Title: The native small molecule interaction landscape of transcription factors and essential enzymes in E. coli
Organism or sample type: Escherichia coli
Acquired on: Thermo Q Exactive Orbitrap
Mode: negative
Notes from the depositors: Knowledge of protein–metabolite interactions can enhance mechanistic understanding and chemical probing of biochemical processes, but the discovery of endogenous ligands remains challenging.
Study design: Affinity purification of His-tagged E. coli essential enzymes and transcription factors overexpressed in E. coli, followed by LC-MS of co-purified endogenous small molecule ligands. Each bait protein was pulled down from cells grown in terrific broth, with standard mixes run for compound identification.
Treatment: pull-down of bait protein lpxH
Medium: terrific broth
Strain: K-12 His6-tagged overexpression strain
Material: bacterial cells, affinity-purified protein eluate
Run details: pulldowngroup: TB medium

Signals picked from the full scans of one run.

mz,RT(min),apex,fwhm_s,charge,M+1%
309.170,4.13,4.8e4,8,-,-
409.207,4.13,2.0e4,28,-,-
247.170,4.13,1.7e4,178,-,-
255.160,4.13,1.6e4,60,-,-
281.160,4.13,1.5e4,37,-,-
287.150,4.15,1.8e4,73,-,-
250.072,4.15,1.6e4,18,-,-
170.035,4.17,2.3e4,79,-,-
239.059,4.17,1.5e4,23,-,-
229.127,4.17,1.3e4,10,-,-
226.108,4.17,1.2e4,14,-,-
127.014,4.20,1.9e4,178,-,-
327.145,4.20,1.7e4,46,-,-
181.013,4.20,1.3e4,11,-,-
405.213,4.22,2.5e4,38,-,-
187.116,4.22,1.6e4,27,-,-
278.132,4.22,1.5e4,20,-,-
169.069,4.22,1.4e4,31,-,-
261.098,4.22,1.4e4,37,-,-
125.899,4.24,9.3e4,15,-,-
393.213,4.24,7.1e4,13,-,-
311.186,4.24,5.0e4,6,-,-
233.924,4.24,2.0e4,64,-,-
150.956,4.24,1.6e4,19,-,-
118.941,4.24,1.5e4,28,-,-
245.139,4.24,1.5e4,28,-,-
143.914,4.26,2.0e4,98,-,-
245.066,4.26,1.8e4,24,-,-
266.067,4.26,1.8e4,5,-,-
210.040,4.26,1.5e4,19,-,-
1381.969,4.26,1.4e4,29,-,-
125.899,4.28,8.4e4,20,-,-
132.899,4.28,1.8e4,17,-,-
201.039,4.28,1.8e4,8,-,-
197.902,4.28,1.6e4,38,-,-
116.042,4.28,1.6e4,61,-,-
221.066,4.28,1.5e4,5,-,-
174.961,4.28,1.4e4,14,-,-
194.045,4.30,9.1e4,9,-,-
162.981,4.30,1.5e4,19,-,-
